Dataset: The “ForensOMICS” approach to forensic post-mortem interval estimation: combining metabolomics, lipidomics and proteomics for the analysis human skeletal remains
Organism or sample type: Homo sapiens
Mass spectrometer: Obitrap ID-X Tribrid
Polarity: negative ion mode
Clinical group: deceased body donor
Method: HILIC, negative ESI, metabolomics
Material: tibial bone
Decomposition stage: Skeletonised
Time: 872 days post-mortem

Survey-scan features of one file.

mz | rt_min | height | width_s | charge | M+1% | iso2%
895.405 | 7.09 | 9.4e4 | 18 | - | - | -
649.371 | 7.09 | 7.4e4 | 16 | - | - | -
700.518 | 7.09 | 7.3e4 | 4 | 1 | 58 | -
642.427 | 7.09 | 5.6e4 | 4 | - | - | -
797.591 | 7.09 | 4.7e4 | 11 | - | - | -
645.519 | 7.10 | 2.7e5 | 5 | 1 | 31 | 8
573.483 | 7.10 | 2.5e5 | 6 | 1 | 35 | -
558.464 | 7.10 | 1.7e5 | 5 | - | - | -
672.485 | 7.10 | 8.1e4 | 3 | - | - | -
640.428 | 7.10 | 6.8e4 | 5 | - | - | -
438.287 | 7.10 | 6.1e4 | 11 | - | - | -
431.191 | 7.10 | 5.5e4 | 7 | - | - | -
963.392 | 7.10 | 5.1e4 | 28 | 1 | 65 | -
568.492 | 7.12 | 1.4e5 | 6 | - | - | -
700.598 | 7.12 | 5.3e4 | 6 | - | - | -
451.269 | 7.12 | 5.0e4 | 6 | - | - | -
536.198 | 7.12 | 4.9e4 | 9 | 1 | 49 | -
641.374 | 7.13 | 3.3e5 | 14 | 1 | 42 | 21
659.400 | 7.13 | 2.7e5 | 47 | 1 | 37 | -
452.921 | 7.13 | 1.6e5 | 19 | - | - | -
688.390 | 7.13 | 1.1e5 | 74 | 1 | 63 | -
727.621 | 7.13 | 7.1e4 | 7 | 1 | 52 | -
710.628 | 7.13 | 6.8e4 | 5 | 1 | 58 | -
588.895 | 7.13 | 6.7e4 | 7 | - | - | -
650.866 | 7.13 | 5.2e4 | 7 | - | - | -
879.661 | 7.13 | 4.8e4 | 6 | - | - | -
452.860 | 7.13 | 4.5e4 | 5 | - | - | -
375.256 | 7.13 | 4.4e4 | 5 | - | - | -
514.891 | 7.14 | 1.9e5 | 6 | - | - | -
384.933 | 7.14 | 1.7e5 | 20 | - | - | -
362.939 | 7.14 | 1.3e5 | 7 | 1 | 23 | -
440.887 | 7.14 | 1.1e5 | 6 | - | - | -
582.878 | 7.14 | 9.8e4 | 20 | - | - | -
576.861 | 7.14 | 7.9e4 | 6 | - | - | -
396.889 | 7.14 | 4.4e4 | 5 | - | - | -
485.271 | 7.15 | 2.8e5 | 5 | 1 | 42 | -
544.311 | 7.15 | 2.2e5 | 7 | 1 | 45 | -
455.248 | 7.15 | 2.1e5 | 6 | 1 | 30 | -
403.287 | 7.15 | 1.7e5 | 7 | 1 | 21 | -
681.506 | 7.15 | 1.6e5 | 6 | 1 | 50 | 39
764.577 | 7.15 | 1.4e5 | 25 | - | - | -
405.302 | 7.15 | 1.4e5 | 9 | 1 | 30 | -
746.576 | 7.15 | 1.4e5 | 5 | 1 | 52 | -
845.684 | 7.15 | 1.2e5 | 6 | 1 | 55 | -
477.268 | 7.15 | 1.0e5 | 5 | 1 | 26 | -
531.348 | 7.15 | 9.9e4 | 4 | - | - | -
686.427 | 7.15 | 9.0e4 | 14 | - | - | -
520.908 | 7.15 | 8.9e4 | 7 | - | - | -
861.679 | 7.15 | 6.0e4 | 6 | - | - | -
773.628 | 7.15 | 5.6e4 | 6 | - | - | -
657.527 | 7.15 | 5.6e4 | 5 | 1 | 61 | -
780.564 | 7.15 | 5.5e4 | 13 | 1 | 67 | -
890.713 | 7.15 | 4.5e4 | 8 | 1 | 58 | -
683.543 | 7.15 | 4.4e4 | 4 | - | - | -
847.699 | 7.15 | 1.9e5 | 6 | 1 | 46 | 18
569.334 | 7.15 | 1.9e5 | 11 | 1 | 47 | 16
421.297 | 7.15 | 1.3e5 | 7 | 1 | 23 | -
626.534 | 7.15 | 1.2e5 | 5 | 1 | 40 | -
616.504 | 7.15 | 1.1e5 | 5 | - | - | -
736.548 | 7.15 | 9.6e4 | 5 | 1 | 57 | 37
708.525 | 7.15 | 8.5e4 | 7 | 1 | 49 | -
887.695 | 7.15 | 7.7e4 | 6 | 1 | 62 | -
867.744 | 7.15 | 6.7e4 | 6 | 1 | 55 | -
677.534 | 7.15 | 4.5e4 | 4 | - | - | -
697.575 | 7.16 | 2.4e5 | 12 | 1 | 61 | 23
588.474 | 7.16 | 1.3e5 | 5 | - | - | -
600.518 | 7.16 | 1.2e5 | 5 | 1 | 42 | -
534.282 | 7.16 | 8.7e4 | 7 | 1 | 32 | -
411.269 | 7.16 | 7.7e4 | 9 | - | - | -
615.493 | 7.16 | 7.0e4 | 4 | - | - | -
445.220 | 7.16 | 6.9e4 | 6 | 1 | 29 | 39
643.525 | 7.16 | 5.8e4 | 7 | 1 | 54 | -
491.445 | 7.16 | 5.1e4 | 4 | - | - | -
523.471 | 7.16 | 5.1e4 | 6 | - | - | -
590.490 | 7.17 | 1.0e5 | 4 | 1 | 38 | 48
617.508 | 7.17 | 9.3e4 | 5 | 1 | 45 | -
753.545 | 7.17 | 7.2e4 | 9 | 1 | 72 | -
795.592 | 7.17 | 6.8e4 | 11 | - | - | -
527.288 | 7.17 | 6.1e4 | 9 | - | - | -
559.306 | 7.17 | 5.8e4 | 10 | - | - | -
663.558 | 7.17 | 5.1e4 | 7 | - | - | -
536.475 | 7.18 | 2.8e5 | 7 | - | - | -
561.302 | 7.18 | 7.9e4 | 9 | 1 | 38 | -
822.611 | 7.18 | 5.5e4 | 12 | 1 | 59 | -
671.446 | 7.18 | 5.2e4 | 5 | 1 | 46 | -
1097.965 | 7.19 | 9.4e4 | 5 | 1 | 86 | 36
690.576 | 7.19 | 5.7e4 | 5 | - | - | -
673.586 | 7.20 | 1.6e5 | 5 | 1 | 46 | 13
603.459 | 7.20 | 6.0e4 | 7 | - | - | -
676.561 | 7.21 | 2.3e5 | 5 | 1 | 45 | 11
581.476 | 7.21 | 2.2e5 | 7 | 1 | 45 | -
649.542 | 7.21 | 1.7e5 | 6 | - | - | -
648.368 | 7.21 | 1.4e5 | 34 | - | - | -
651.541 | 7.21 | 7.0e4 | 6 | 1 | 63 | -
650.367 | 7.21 | 6.8e4 | 72 | - | - | -
537.478 | 7.21 | 6.6e4 | 7 | - | - | -
1007.846 | 7.22 | 3.1e5 | 6 | 1 | 80 | 36
676.391 | 7.22 | 5.2e4 | 33 | - | - | -
773.548 | 7.23 | 1.4e5 | 5 | 1 | 54 | 20
860.623 | 7.23 | 1.2e5 | 6 | - | - | -
966.802 | 7.23 | 1.0e5 | 5 | - | - | -
588.505 | 7.23 | 9.1e4 | 5 | 1 | 24 | -
598.468 | 7.23 | 7.3e4 | 4 | - | - | -
463.326 | 7.23 | 4.5e4 | 54 | - | - | -
1084.980 | 7.24 | 1.7e5 | 4 | 1 | 88 | 32
369.157 | 7.24 | 1.2e5 | 196 | - | - | -
694.596 | 7.24 | 1.2e5 | 6 | 1 | 44 | -
726.384 | 7.24 | 7.5e4 | 31 | - | - | -
599.462 | 7.24 | 6.3e4 | 6 | - | - | -
684.568 | 7.24 | 6.0e4 | 7 | - | - | -
730.328 | 7.24 | 5.9e4 | 12 | - | - | -
636.480 | 7.26 | 2.7e5 | 5 | 1 | 44 | 10
634.470 | 7.26 | 5.5e4 | 5 | 1 | 42 | -
602.413 | 7.26 | 5.3e4 | 6 | 1 | 52 | 100
662.501 | 7.27 | 7.0e4 | 5 | 1 | 45 | -
525.370 | 7.27 | 6.7e4 | 6 | 1 | 40 | 35
614.534 | 7.28 | 6.0e4 | 5 | 1 | 45 | -
615.493 | 7.29 | 3.4e5 | 5 | 1 | 42 | -
666.490 | 7.29 | 1.2e5 | 5 | 1 | 47 | -
637.514 | 7.29 | 5.7e4 | 7 | 1 | 46 | -
552.497 | 7.30 | 9.4e4 | 6 | 1 | 36 | -
546.464 | 7.30 | 7.1e4 | 5 | - | - | -
712.480 | 7.31 | 1.7e5 | 5 | 1 | 57 | 13
556.493 | 7.31 | 1.5e5 | 5 | 1 | 37 | -
626.534 | 7.31 | 7.9e4 | 7 | - | - | -
763.594 | 7.33 | 2.5e5 | 5 | 1 | 49 | -
508.348 | 7.34 | 3.3e5 | 70 | - | - | -
773.376 | 7.34 | 6.7e4 | 13 | - | - | -
877.550 | 7.34 | 4.6e4 | 13 | - | - | -
772.374 | 7.35 | 8.4e4 | 13 | - | - | -
702.505 | 7.35 | 5.4e4 | 5 | 1 | 46 | -
611.499 | 7.37 | 2.4e5 | 7 | 1 | 41 | -
708.485 | 7.37 | 1.2e5 | 5 | 1 | 39 | -
523.471 | 7.37 | 1.0e5 | 5 | 1 | 34 | -
1002.631 | 7.37 | 9.5e4 | 5 | 1 | 56 | 28
924.615 | 7.37 | 4.8e4 | 5 | 1 | 61 | 64
844.412 | 7.37 | 4.8e4 | 28 | - | - | -
584.479 | 7.38 | 2.4e5 | 5 | - | - | -
595.491 | 7.38 | 1.4e5 | 6 | 1 | 36 | -
692.448 | 7.38 | 8.4e4 | 11 | - | - | -
598.467 | 7.38 | 8.0e4 | 12 | - | - | -
633.341 | 7.38 | 7.2e4 | 47 | - | - | -
747.427 | 7.38 | 4.9e4 | 31 | 1 | 64 | -
624.482 | 7.38 | 4.7e4 | 12 | 1 | 55 | -
881.760 | 7.38 | 4.5e4 | 6 | 1 | 78 | -
572.479 | 7.39 | 2.2e5 | 6 | - | - | -
696.485 | 7.39 | 7.6e4 | 6 | 1 | 34 | -
563.429 | 7.39 | 6.4e4 | 5 | 1 | 39 | -
617.474 | 7.39 | 6.1e4 | 5 | 1 | 45 | -
965.799 | 7.41 | 1.6e5 | 11 | 1 | 71 | 36
860.623 | 7.41 | 1.5e5 | 12 | 1 | 65 | -
1009.850 | 7.41 | 1.4e5 | 12 | - | - | -
574.478 | 7.41 | 6.5e4 | 7 | 1 | 34 | -
995.846 | 7.41 | 5.0e4 | 5 | - | - | -
697.408 | 7.41 | 4.8e4 | 12 | - | - | -
519.389 | 7.42 | 6.0e4 | 25 | - | - | -
943.717 | 7.42 | 5.1e4 | 17 | - | - | -
1007.846 | 7.43 | 3.4e5 | 11 | - | - | -
1123.980 | 7.43 | 1.5e5 | 9 | 1 | 89 | 29
827.558 | 7.43 | 9.4e4 | 5 | 1 | 41 | -
609.527 | 7.43 | 8.4e4 | 7 | 1 | 29 | -
792.585 | 7.43 | 6.4e4 | 6 | - | - | -
604.505 | 7.43 | 4.6e4 | 6 | - | - | -
765.568 | 7.44 | 2.3e5 | 6 | 1 | 50 | 39
597.463 | 7.44 | 2.0e5 | 12 | - | - | -
715.570 | 7.44 | 1.7e5 | 6 | 1 | 48 | 12
746.537 | 7.44 | 1.4e5 | 11 | 1 | 54 | 22
973.538 | 7.44 | 1.3e5 | 5 | 1 | 54 | 18
614.533 | 7.44 | 7.8e4 | 4 | 1 | 42 | -
901.540 | 7.44 | 7.1e4 | 6 | 1 | 40 | -
599.461 | 7.44 | 6.7e4 | 12 | - | - | -
613.517 | 7.44 | 6.4e4 | 6 | - | - | -
818.576 | 7.44 | 4.5e4 | 12 | - | - | -
889.574 | 7.45 | 8.3e4 | 5 | 1 | 51 | 27
1041.525 | 7.45 | 7.8e4 | 6 | - | - | -
1047.542 | 7.45 | 6.5e4 | 6 | - | - | -
905.551 | 7.46 | 1.9e5 | 6 | 1 | 54 | 16
979.555 | 7.46 | 1.5e5 | 7 | 1 | 51 | 14
530.368 | 7.46 | 1.5e5 | 137 | 1 | 41 | -
833.553 | 7.46 | 1.1e5 | 6 | 1 | 37 | 32
877.738 | 7.47 | 9.3e4 | 13 | - | - | -
804.573 | 7.48 | 5.1e4 | 3 | 1 | 53 | -
1042.529 | 7.48 | 4.6e4 | 6 | - | - | -
1035.891 | 7.49 | 6.0e4 | 3 | 1 | 47 | 26
473.398 | 7.50 | 2.2e5 | 6 | 1 | 33 | -
666.602 | 7.51 | 7.2e4 | 6 | 1 | 46 | -
831.593 | 7.51 | 5.4e4 | 5 | - | - | -
536.392 | 7.51 | 5.3e4 | 5 | - | - | -
509.375 | 7.52 | 1.5e5 | 6 | 1 | 35 | 38
483.326 | 7.54 | 1.7e5 | 28 | - | - | -
830.588 | 7.54 | 1.2e5 | 6 | - | - | -
721.410 | 7.54 | 5.5e4 | 28 | - | - | -
827.625 | 7.55 | 2.6e5 | 7 | 1 | 49 | -
869.596 | 7.55 | 1.1e5 | 6 | 1 | 48 | 20
895.612 | 7.55 | 4.6e4 | 5 | - | - | -
482.331 | 7.57 | 1.1e5 | 33 | - | - | -
484.328 | 7.57 | 5.7e4 | 14 | - | - | -
439.282 | 7.58 | 8.9e4 | 29 | - | - | -
570.508 | 7.58 | 8.8e4 | 6 | 1 | 39 | -
430.926 | 7.58 | 6.6e4 | 23 | - | - | -
